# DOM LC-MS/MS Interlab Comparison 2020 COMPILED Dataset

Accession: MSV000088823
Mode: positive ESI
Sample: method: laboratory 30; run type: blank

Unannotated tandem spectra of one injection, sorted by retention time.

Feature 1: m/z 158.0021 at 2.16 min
55.9344 9
78.9966 8
90.9472 2
97.0071 21
106.9913 43
111.9677 3
125.0019 100
125.9603 2
128.9500 11
135.9447 6
146.9605 8
148.0176 2
153.9550 5
158.0019 2

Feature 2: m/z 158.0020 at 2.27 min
55.9344 8
78.9966 8
88.9678 2
97.0071 21
106.9913 44
111.9677 2
125.0018 100
125.9603 2
128.9500 11
135.9447 6
146.9605 8
148.0176 3
153.9550 5
158.0020 2

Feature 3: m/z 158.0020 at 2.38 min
55.9344 8
78.9966 8
95.0849 2
97.0071 22
106.9913 43
111.9676 2
125.0018 100
128.9500 9
135.9447 5
146.9605 8
148.0175 3
153.9550 4

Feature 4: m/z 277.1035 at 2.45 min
80.9471 6
81.0690 1
82.9439 2
84.9590 5
107.9660 1
109.0637 2
128.0181 2
171.1158 2
179.8787 2
180.8860 5
196.1310 1
197.8897 21
203.1060 1
212.9457 1
214.8926 1
215.9001 21
217.1202 2
226.9154 2
230.8766 1
230.9553 4
235.1678 2
235.8676 2
241.8782 2
248.9365 5
253.8790 46
254.8790 2
259.1133 11
277.1022 100

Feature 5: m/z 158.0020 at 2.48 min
55.9344 7
78.9966 7
95.0850 2
97.0071 21
106.9914 40
125.0019 100
128.9500 9
135.9447 4
146.9606 7
148.0177 3
153.9551 4
158.0021 2

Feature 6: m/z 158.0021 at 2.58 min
55.9344 7
78.9966 8
95.0849 2
97.0071 20
106.9913 41
125.0018 100
128.9500 8
135.9446 4
146.9605 7
148.0176 3
153.9549 4
158.0020 2

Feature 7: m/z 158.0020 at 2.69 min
55.9344 7
78.9966 8
95.0849 2
97.0071 21
106.9913 41
125.0019 100
128.9500 9
135.9447 4
146.9605 7
148.0177 3
153.9551 4
158.0019 2

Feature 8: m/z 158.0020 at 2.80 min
55.9344 6
78.9966 8
95.0850 3
97.0071 20
106.9913 43
125.0018 100
128.9500 8
135.9447 4
146.9605 6
148.0177 3
153.9550 4
158.0019 2

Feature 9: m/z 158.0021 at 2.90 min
55.9344 6
78.9966 7
95.0850 5
97.0071 22
106.9914 40
125.0019 100
128.9501 7
135.9447 4
146.9606 6
148.0177 3
153.9551 4

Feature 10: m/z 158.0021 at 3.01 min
55.9344 6
78.9966 8
95.0850 7
97.0071 21
106.9914 40
125.0019 100
128.9501 8
135.9448 4
146.9605 7
148.0177 3
153.9550 4

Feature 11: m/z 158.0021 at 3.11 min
55.9344 6
78.9966 8
95.0850 6
97.0071 21
106.9914 42
125.0019 100
128.9500 8
135.9447 4
146.9605 6
148.0176 4
153.9550 3
158.0021 2

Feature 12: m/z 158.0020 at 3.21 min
55.9344 6
78.9966 7
95.0850 5
97.0071 22
106.9913 39
125.0018 100
128.9500 6
135.9447 3
146.9605 6
148.0177 4
153.9550 3

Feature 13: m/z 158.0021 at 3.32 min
55.9344 6
78.9966 7
95.0850 5
97.0071 21
106.9914 41
125.0019 100
128.9500 7
135.9447 3
146.9605 6
148.0177 4
153.9552 3

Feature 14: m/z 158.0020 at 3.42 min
55.9344 6
78.9966 8
95.0850 4
97.0071 21
106.9913 41
125.0018 100
128.9500 7
135.9447 3
146.9605 5
148.0176 4
153.9550 3
158.0023 2

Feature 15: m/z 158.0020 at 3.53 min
55.9344 5
78.9966 7
95.0849 3
97.0071 21
106.9913 39
125.0019 100
128.9500 6
135.9448 3
146.9605 5
148.0177 4
153.9550 3
158.0023 2

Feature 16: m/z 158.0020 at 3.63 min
55.9344 5
78.9966 7
95.0850 4
97.0071 22
106.9913 38
125.0018 100
128.9500 7
135.9447 3
146.9605 5
148.0176 4
153.9550 3
158.0023 2

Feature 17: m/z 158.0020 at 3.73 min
55.9344 5
78.9966 8
95.0850 3
97.0071 21
106.9913 42
125.0018 100
128.9500 6
135.9447 3
146.9605 5
148.0177 4
153.9549 2
158.0022 2

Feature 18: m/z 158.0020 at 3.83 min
55.9344 5
78.9966 7
95.0850 3
97.0071 21
106.9913 36
125.0019 100
128.9500 5
135.9447 2
146.9605 4
148.0176 5
153.9550 3

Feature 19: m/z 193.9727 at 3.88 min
58.0651 29
59.0492 4
130.0155 3
135.0433 100
141.9697 8
148.0743 2
148.1109 3
149.0592 4
166.1215 3
170.9719 13
176.0690 5
176.1055 9
176.1419 4

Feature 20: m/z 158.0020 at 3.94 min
55.9344 5
78.9966 7
95.0850 3
97.0071 21
106.9913 37
125.0018 100
128.9500 5
135.9447 3
146.9605 4
148.0176 5
153.9551 3

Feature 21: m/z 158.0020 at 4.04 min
55.9344 4
78.9966 7
95.0849 3
97.0071 22
106.9913 39
125.0019 100
128.9500 4
135.9448 2
146.9606 5
148.0177 5
153.9551 3
158.0023 2

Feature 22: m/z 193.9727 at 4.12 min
58.0651 33
59.0491 3
72.9143 4
107.0487 3
130.0157 3
135.0433 100
141.9697 7
148.0745 2
149.0587 5
166.1212 3
170.9576 2
170.9717 14
176.0694 4
176.1057 9
176.1413 4

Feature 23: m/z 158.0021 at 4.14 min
55.9344 4
78.9966 6
95.0850 3
97.0071 22
106.9914 35
125.0019 100
128.9500 4
130.0073 2
135.9447 2
146.9606 4
148.0176 6
153.9550 2

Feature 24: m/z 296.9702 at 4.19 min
59.0491 4
82.9445 6
84.9593 16
90.9763 2
93.0697 4
95.0488 5
95.0851 4
98.9186 7
99.0435 2
103.0383 3
107.0847 2
149.0961 2
158.9272 6
176.9349 7
186.9219 8
194.9429 11
204.9317 21
214.9163 15
222.9397 14
232.9258 100
233.1153 2
243.8987 2
250.9358 94
255.9401 10
261.1476 6
273.9506 7
279.1204 2
279.1568 3

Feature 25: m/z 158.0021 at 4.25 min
55.9344 4
78.9966 6
95.0850 3
97.0071 22
106.9913 34
125.0018 100
128.9500 4
130.0072 2
135.9447 2
146.9604 4
148.0176 6
153.9549 2

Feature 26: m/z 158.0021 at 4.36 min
55.9344 4
78.9966 6
95.0850 3
97.0071 21
106.9913 38
125.0019 100
128.9500 5
130.0073 2
135.9449 2
146.9605 4
148.0176 6
153.9550 2

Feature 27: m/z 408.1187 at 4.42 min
73.9060 1
80.9474 1
89.0596 1
90.9764 1
107.9659 1
262.1678 1
408.1180 100

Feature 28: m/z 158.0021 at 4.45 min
55.9344 4
78.9966 7
95.0849 3
97.0071 21
106.9913 36
125.0018 100
128.9501 5
130.0074 2
135.9447 2
146.9605 4
148.0177 6
153.9550 2

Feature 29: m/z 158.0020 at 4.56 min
55.9344 4
78.9966 7
95.0850 3
97.0071 21
106.9913 37
125.0019 100
128.9500 4
130.0074 2
146.9605 4
148.0177 5
153.9549 2
158.0019 2

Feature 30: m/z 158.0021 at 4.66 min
55.9344 4
78.9966 7
95.0850 3
97.0071 22
106.9914 37
125.0019 100
128.9501 5
130.0073 3
135.9447 2
146.9605 4
148.0177 6
153.9552 2
158.0020 2

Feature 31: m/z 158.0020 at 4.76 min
55.9344 4
78.9966 7
95.0850 2
97.0071 21
106.9914 37
125.0019 100
128.9500 4
130.0073 2
146.9606 4
148.0177 6
158.0022 2

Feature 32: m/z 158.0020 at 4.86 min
55.9344 4
78.9966 6
95.0850 3
97.0071 22
106.9914 33
125.0019 100
128.9500 3
130.0074 2
146.9605 3
148.0177 6
153.9550 2

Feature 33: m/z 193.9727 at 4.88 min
58.0651 30
59.0492 3
107.0485 2
130.0159 3
133.1007 2
135.0433 100
141.9698 7
147.1157 2
149.0589 5
170.9571 2
170.9716 10
176.0695 4
176.1057 7

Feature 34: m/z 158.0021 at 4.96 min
55.9344 3
78.9966 6
95.0850 3
97.0071 21
106.9913 34
125.0019 100
128.9500 3
130.0073 3
146.9605 4
148.0176 6
153.9550 2

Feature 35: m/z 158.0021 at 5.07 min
55.9345 4
78.9967 6
95.0850 3
97.0071 22
106.9914 34
125.0019 100
128.9501 4
130.0073 2
146.9605 3
148.0177 7
158.0026 2

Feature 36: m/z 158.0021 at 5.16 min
55.9344 3
78.9966 6
95.0850 3
97.0071 22
106.9914 35
125.0019 100
128.9501 4
130.0073 3
146.9605 3
148.0177 7
158.0024 2

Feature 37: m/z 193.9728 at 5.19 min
58.0651 34
59.0491 3
130.0157 2
133.1007 2
135.0434 100
141.9697 7
149.0589 5
170.9574 2
170.9722 8
176.0692 3
176.1057 6
176.1424 3

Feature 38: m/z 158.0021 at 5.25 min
55.9344 3
78.9966 7
95.0850 3
97.0071 22
106.9914 35
125.0019 100
128.9500 3
130.0073 3
146.9605 3
148.0177 6

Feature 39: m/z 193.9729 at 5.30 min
58.0651 29
59.0490 5
107.0486 3
130.0159 3
135.0434 100
141.9696 8
149.0588 6
170.9572 3
170.9722 11
176.0695 4
176.1058 6
176.1420 3

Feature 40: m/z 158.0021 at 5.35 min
55.9344 3
78.9966 6
85.0505 2
95.0850 3
97.0071 22
106.9914 35
125.0019 100
128.9500 3
130.0073 3
146.9606 3
148.0177 7

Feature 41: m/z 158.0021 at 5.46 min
55.9344 3
78.9966 7
95.0850 3
97.0071 23
106.9914 34
125.0019 100
128.9501 3
130.0073 3
146.9606 3
148.0176 7
158.0021 2

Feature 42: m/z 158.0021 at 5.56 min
55.9344 3
78.9966 5
95.0850 3
97.0071 22
106.9913 30
125.0019 100
128.9500 3
130.0073 3
146.9606 3
148.0177 8

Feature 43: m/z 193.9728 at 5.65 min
58.0651 32
59.0491 3
107.0488 3
130.0160 3
135.0433 100
141.9696 6
148.0746 2
149.0588 6
170.9570 3
170.9722 10
176.0693 4
176.1056 6
176.1412 2

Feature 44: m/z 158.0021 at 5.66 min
55.9344 3
78.9966 6
95.0850 3
97.0071 22
106.9914 36
125.0019 100
128.9501 3
130.0072 3
146.9605 3
148.0177 7
158.0023 2

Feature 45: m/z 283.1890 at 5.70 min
81.0694 38
84.9593 22
89.0591 72
93.0693 29
95.0851 43
97.0642 24
107.0850 33
109.1006 40
111.0796 30
119.0849 26
121.1004 34
123.0795 31
125.0956 25
133.0851 34
135.1160 24
137.0949 23
145.1005 33
147.1161 28
149.0956 24
201.1629 26
209.1331 35
218.9471 33
229.1581 25
236.9568 41
247.1681 61
265.1403 30
265.1790 73
283.1861 100

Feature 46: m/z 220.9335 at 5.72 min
81.0696 2
90.9761 100
103.0384 4
107.0849 3
115.0748 5
119.0848 3
121.1005 3
133.1005 2
149.0230 3
161.0952 3
161.1314 2
163.1113 2
174.9840 11
175.1104 3
198.0000 7
203.0693 2
203.1050 3

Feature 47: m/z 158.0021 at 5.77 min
55.9344 3
78.9966 6
95.0850 3
97.0071 21
106.9913 32
125.0019 100
128.9500 3
130.0073 3
146.9605 3
148.0177 8
158.0023 2

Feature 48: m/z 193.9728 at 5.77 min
58.0651 30
59.0490 3
107.0485 2
107.0851 3
124.1113 5
130.0158 3
135.0434 100
141.9697 6
147.1167 2
149.0588 5
170.9573 2
170.9721 9
176.0695 3
176.1055 7
176.1424 2

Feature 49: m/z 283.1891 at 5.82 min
67.0540 26
72.9045 24
81.0695 45
83.0852 30
85.0643 28
89.0592 64
93.0694 37
95.0850 52
97.0642 38
105.0695 22
107.0848 38
109.0642 23
109.1007 56
111.0799 35
121.1005 24
125.0953 21
131.0852 25
133.0853 34
133.1006 22
147.1161 28
175.1111 32
201.1629 23
218.9470 24
229.1576 29
236.9565 30
247.1678 100
265.1786 82
283.1864 67

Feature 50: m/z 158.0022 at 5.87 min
55.9344 3
78.9966 6
95.0850 3
97.0071 22
106.9914 32
125.0019 100
128.9500 2
130.0074 3
146.9606 3
148.0177 9

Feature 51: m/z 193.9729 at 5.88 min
58.0651 32
59.0491 3
130.0159 3
133.1003 2
135.0434 100
141.9697 7
147.1165 2
149.0587 6
170.9569 2
170.9722 8
176.0691 3
176.1059 7
